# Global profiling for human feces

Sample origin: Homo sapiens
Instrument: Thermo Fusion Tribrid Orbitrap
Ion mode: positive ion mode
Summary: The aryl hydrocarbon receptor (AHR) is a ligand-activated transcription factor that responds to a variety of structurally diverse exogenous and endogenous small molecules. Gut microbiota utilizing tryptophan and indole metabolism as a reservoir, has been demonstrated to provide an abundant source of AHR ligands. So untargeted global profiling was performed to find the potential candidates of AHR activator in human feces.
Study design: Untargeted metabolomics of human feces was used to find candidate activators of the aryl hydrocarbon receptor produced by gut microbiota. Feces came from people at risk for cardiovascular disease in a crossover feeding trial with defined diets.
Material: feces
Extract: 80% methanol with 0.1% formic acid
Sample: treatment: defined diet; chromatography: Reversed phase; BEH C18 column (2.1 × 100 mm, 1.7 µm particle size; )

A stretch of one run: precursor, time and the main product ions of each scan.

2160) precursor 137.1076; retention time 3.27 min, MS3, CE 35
│ Peak m/z │ rel. int. │
│ 137.107 │ 100 │
│ 122.084 │ 7 │
│ 96.069 │ 8 │
│ 95.061 │ 11 │

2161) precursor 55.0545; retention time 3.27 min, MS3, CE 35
│ Peak m/z │ rel. int. │
│ 50.004 │ 100 │

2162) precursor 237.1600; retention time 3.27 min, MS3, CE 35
│ Peak m/z │ rel. int. │
│ 237.161 │ 42 │
│ 183.773 │ 13 │
│ 137.107 │ 100 │
│ 61.043 │ 13 │

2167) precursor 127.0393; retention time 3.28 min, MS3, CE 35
│ Peak m/z │ rel. int. │
│ 127.039 │ 100 │
│ 109.029 │ 10 │
│ 85.663 │ 2 │
│ 56.514 │ 2 │
│ 53.039 │ 13 │
│ 50.858 │ 2 │

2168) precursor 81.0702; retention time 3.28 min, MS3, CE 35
│ Peak m/z │ rel. int. │
│ 81.070 │ 87 │
│ 79.054 │ 100 │
│ 73.626 │ 9 │
│ 53.039 │ 89 │

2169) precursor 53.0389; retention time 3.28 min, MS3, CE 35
│ Peak m/z │ rel. int. │
│ 53.039 │ 33 │
│ 51.023 │ 100 │

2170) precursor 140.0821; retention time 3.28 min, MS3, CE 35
│ Peak m/z │ rel. int. │
│ 140.082 │ 100 │
│ 56.157 │ 10 │
│ 52.502 │ 11 │

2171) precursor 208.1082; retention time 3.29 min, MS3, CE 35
│ Peak m/z │ rel. int. │
│ 208.108 │ 100 │
│ 178.287 │ 34 │
│ 148.177 │ 27 │
│ 140.083 │ 26 │
│ 99.804 │ 15 │
│ 69.034 │ 20 │

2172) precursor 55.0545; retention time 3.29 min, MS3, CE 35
│ Peak m/z │ rel. int. │
│ 51.482 │ 100 │

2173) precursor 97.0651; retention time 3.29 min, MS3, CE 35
│ Peak m/z │ rel. int. │
│ 93.088 │ 79 │
│ 85.673 │ 79 │
│ 78.406 │ 89 │
│ 77.302 │ 83 │
│ 73.942 │ 88 │
│ 72.348 │ 82 │
│ 71.990 │ 93 │
│ 68.521 │ 100 │
│ 67.646 │ 82 │
│ 64.460 │ 81 │
│ 59.863 │ 77 │
│ 56.767 │ 85 │
│ 55.260 │ 83 │
│ 54.061 │ 89 │
│ 53.396 │ 92 │
│ 53.171 │ 96 │
│ 52.653 │ 77 │
│ 52.307 │ 82 │

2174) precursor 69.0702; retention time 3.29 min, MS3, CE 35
│ Peak m/z │ rel. int. │
│ 62.314 │ 73 │
│ 60.296 │ 65 │
│ 60.053 │ 81 │
│ 56.675 │ 66 │
│ 56.421 │ 83 │
│ 55.523 │ 66 │
│ 55.233 │ 78 │
│ 54.373 │ 100 │
│ 54.102 │ 61 │
│ 53.975 │ 70 │
│ 51.883 │ 73 │
│ 51.666 │ 68 │

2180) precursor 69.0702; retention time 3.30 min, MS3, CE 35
│ Peak m/z │ rel. int. │
│ 60.842 │ 74 │
│ 59.945 │ 93 │
│ 57.335 │ 100 │
│ 55.986 │ 78 │
│ 55.769 │ 80 │
│ 53.115 │ 90 │
│ 50.782 │ 81 │

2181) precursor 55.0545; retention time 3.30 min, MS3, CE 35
│ Peak m/z │ rel. int. │
│ 52.994 │ 100 │
│ 52.571 │ 79 │
│ 51.934 │ 88 │
│ 50.361 │ 95 │

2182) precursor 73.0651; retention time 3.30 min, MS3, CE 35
│ Peak m/z │ rel. int. │
│ 55.055 │ 100 │

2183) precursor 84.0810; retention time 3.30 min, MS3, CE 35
│ Peak m/z │ rel. int. │
│ 84.081 │ 100 │
│ 82.065 │ 9 │
│ 80.038 │ 2 │
│ 56.050 │ 37 │
│ 55.055 │ 5 │

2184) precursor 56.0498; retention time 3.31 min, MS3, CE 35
│ Peak m/z │ rel. int. │
│ 56.050 │ 100 │

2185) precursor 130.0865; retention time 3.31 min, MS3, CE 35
│ Peak m/z │ rel. int. │
│ 74.743 │ 100 │

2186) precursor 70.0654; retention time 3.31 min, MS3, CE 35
│ Peak m/z │ rel. int. │
│ 70.065 │ 100 │
│ 66.573 │ 4 │
│ 64.018 │ 5 │
│ 59.660 │ 5 │
│ 59.525 │ 4 │
│ 57.684 │ 4 │
│ 57.667 │ 4 │
│ 57.263 │ 4 │
│ 56.169 │ 4 │
│ 55.624 │ 4 │
│ 53.619 │ 4 │
│ 53.528 │ 4 │
│ 50.402 │ 4 │
│ 50.291 │ 4 │

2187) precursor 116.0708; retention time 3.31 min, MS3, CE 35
│ Peak m/z │ rel. int. │
│ 58.544 │ 100 │

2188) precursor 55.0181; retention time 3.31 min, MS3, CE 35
│ Peak m/z │ rel. int. │
│ 52.614 │ 100 │

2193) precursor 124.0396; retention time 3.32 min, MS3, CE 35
│ Peak m/z │ rel. int. │
│ 124.039 │ 100 │
│ 96.045 │ 14 │
│ 80.050 │ 48 │
│ 78.034 │ 25 │
│ 50.701 │ 4 │

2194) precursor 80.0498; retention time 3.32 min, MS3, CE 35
│ Peak m/z │ rel. int. │
│ 80.050 │ 100 │
│ 53.039 │ 16 │

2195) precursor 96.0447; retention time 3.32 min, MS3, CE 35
│ Peak m/z │ rel. int. │
│ 96.045 │ 100 │
│ 78.034 │ 20 │
│ 68.049 │ 7 │

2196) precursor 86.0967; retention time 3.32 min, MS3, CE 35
│ Peak m/z │ rel. int. │
│ 73.450 │ 100 │
│ 65.709 │ 85 │
│ 63.215 │ 88 │
│ 50.796 │ 86 │

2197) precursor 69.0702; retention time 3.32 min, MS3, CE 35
│ Peak m/z │ rel. int. │
│ 67.469 │ 82 │
│ 67.263 │ 84 │
│ 64.661 │ 87 │
│ 63.522 │ 85 │
│ 59.330 │ 94 │
│ 54.041 │ 82 │
│ 53.234 │ 100 │
│ 53.029 │ 76 │
│ 52.843 │ 86 │
│ 51.884 │ 77 │
│ 51.409 │ 76 │
│ 51.331 │ 80 │
│ 51.060 │ 83 │
│ 50.563 │ 75 │

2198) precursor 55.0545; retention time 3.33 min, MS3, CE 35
│ Peak m/z │ rel. int. │
│ 53.190 │ 99 │
│ 50.390 │ 100 │

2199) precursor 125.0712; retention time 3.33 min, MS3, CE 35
│ Peak m/z │ rel. int. │
│ 125.071 │ 33 │
│ 107.060 │ 100 │
│ 94.081 │ 4 │
│ 83.061 │ 96 │
│ 66.034 │ 13 │
│ 64.190 │ 5 │
│ 55.806 │ 4 │

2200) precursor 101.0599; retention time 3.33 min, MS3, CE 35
│ Peak m/z │ rel. int. │
│ 81.294 │ 14 │
│ 73.048 │ 12 │
│ 59.049 │ 25 │
│ 55.055 │ 100 │

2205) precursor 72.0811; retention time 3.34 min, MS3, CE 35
│ Peak m/z │ rel. int. │
│ 72.081 │ 19 │
│ 57.058 │ 73 │
│ 56.050 │ 21 │
│ 55.054 │ 100 │
│ 54.984 │ 3 │
│ 53.039 │ 8 │

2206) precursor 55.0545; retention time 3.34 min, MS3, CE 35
│ Peak m/z │ rel. int. │
│ 55.055 │ 100 │
│ 53.472 │ 60 │
│ 53.039 │ 65 │
│ 52.975 │ 48 │
│ 52.729 │ 51 │
│ 52.437 │ 62 │
│ 51.752 │ 55 │
